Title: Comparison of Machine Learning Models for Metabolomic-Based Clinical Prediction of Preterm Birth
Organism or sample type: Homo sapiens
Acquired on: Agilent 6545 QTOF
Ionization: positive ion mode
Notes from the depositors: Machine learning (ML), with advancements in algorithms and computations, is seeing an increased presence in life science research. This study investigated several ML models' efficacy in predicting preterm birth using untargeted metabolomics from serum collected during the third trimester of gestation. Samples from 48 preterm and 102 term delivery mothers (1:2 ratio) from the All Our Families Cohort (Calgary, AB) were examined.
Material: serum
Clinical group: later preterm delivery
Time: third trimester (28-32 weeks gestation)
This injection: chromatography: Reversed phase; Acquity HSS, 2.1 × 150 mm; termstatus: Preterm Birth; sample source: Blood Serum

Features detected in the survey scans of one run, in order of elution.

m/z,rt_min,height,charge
134.118,0.10,3.3e2,-
88.952,0.15,3.5e2,-
91.007,0.16,3.6e2,-
103.955,0.16,4.1e2,-
70.991,0.19,3.8e2,-
106.004,0.19,3.3e2,-
143.959,0.19,3.3e2,-
98.961,0.22,3.7e2,-
146.980,0.25,4.5e2,-
188.919,0.26,3.4e2,-
143.959,0.30,3.6e2,-
91.007,0.32,3.6e2,-
182.961,0.32,3.3e2,-
103.955,0.33,3.8e2,-
81.937,0.33,3.3e2,-
183.987,0.36,3.2e2,-
88.952,0.38,3.2e2,-
70.991,0.40,3.3e2,-
103.955,0.45,3.2e2,-
91.006,0.45,3.8e2,-
188.919,0.45,3.2e2,-
99.948,0.50,3.4e2,-
70.991,0.53,3.7e2,-
91.007,0.56,4.2e2,-
194.935,0.56,3.5e2,-
99.948,0.61,3.4e2,-
88.952,0.63,3.1e2,-
123.092,0.65,3.7e2,-
98.961,0.68,3.7e2,-
183.987,0.70,3.5e2,-
202.227,0.73,5.4e2,-
70.991,0.73,4.7e2,-
101.001,0.74,4.6e2,-
74.032,0.74,7.2e2,-
125.036,0.74,3.3e2,-
91.014,0.75,1.4e3,-
68.982,0.75,9.3e2,-
168.025,0.75,8.8e2,-
82.014,0.75,6.7e2,-
53.018,0.75,4.8e2,-
223.988,0.75,5.3e2,-
161.029,0.75,4.1e2,-
255.939,0.75,3.5e2,-
126.998,0.76,1.1e3,-
157.083,0.76,7.3e2,-
198.940,0.76,6.0e2,-
149.953,0.76,3.3e2,-
66.018,0.77,1.0e3,-
133.097,0.77,7.6e2,-
146.081,0.77,5.7e2,-
295.149,0.77,5.7e2,-
116.071,0.77,5.5e2,-
224.128,0.78,4.3e2,-
331.147,0.78,6.4e2,-
310.186,0.78,4.8e2,-
272.944,0.79,1.2e3,-
220.934,0.79,1.0e3,-
204.957,0.79,8.8e2,-
356.908,0.79,4.3e2,-
304.894,0.79,4.0e2,-
288.921,0.79,9.7e2,-
243.940,0.79,5.0e2,-
340.931,0.79,4.8e2,-
424.895,0.79,4.3e2,-
408.918,0.79,3.6e2,-
189.160,0.80,1.5e3,-
169.095,0.80,1.2e3,-
540.887,0.80,3.8e2,-
156.077,0.80,6.2e2,-
287.070,0.80,5.3e2,-
463.025,0.80,3.3e2,-
156.042,0.80,3.1e2,-
355.056,0.81,4.7e2,-
531.012,0.81,3.6e2,-
395.037,0.81,3.6e2,-
259.064,0.82,7.2e2,-
177.061,0.82,6.3e2,-
427.150,0.82,3.1e2,-
327.051,0.82,1.7e3,-
353.129,0.82,5.5e2,-
212.041,0.82,5.3e2,-
608.872,0.82,5.0e2,-
161.128,0.82,4.2e2,-
804.841,0.83,8.8e2,-
812.831,0.83,4.1e2,-
446.886,0.83,1.5e3,-
378.899,0.83,1.2e3,-
668.867,0.83,1.1e3,-
736.855,0.83,1.1e3,-
600.880,0.83,8.2e2,-
310.912,0.83,8.0e2,-
514.873,0.83,7.6e2,-
872.828,0.83,7.3e2,-
650.848,0.83,5.8e2,-
940.816,0.83,5.8e2,-
710.848,0.83,5.4e2,-
676.858,0.83,4.9e2,-
744.845,0.83,4.8e2,-
718.835,0.83,4.6e2,-
244.924,0.83,4.1e2,-
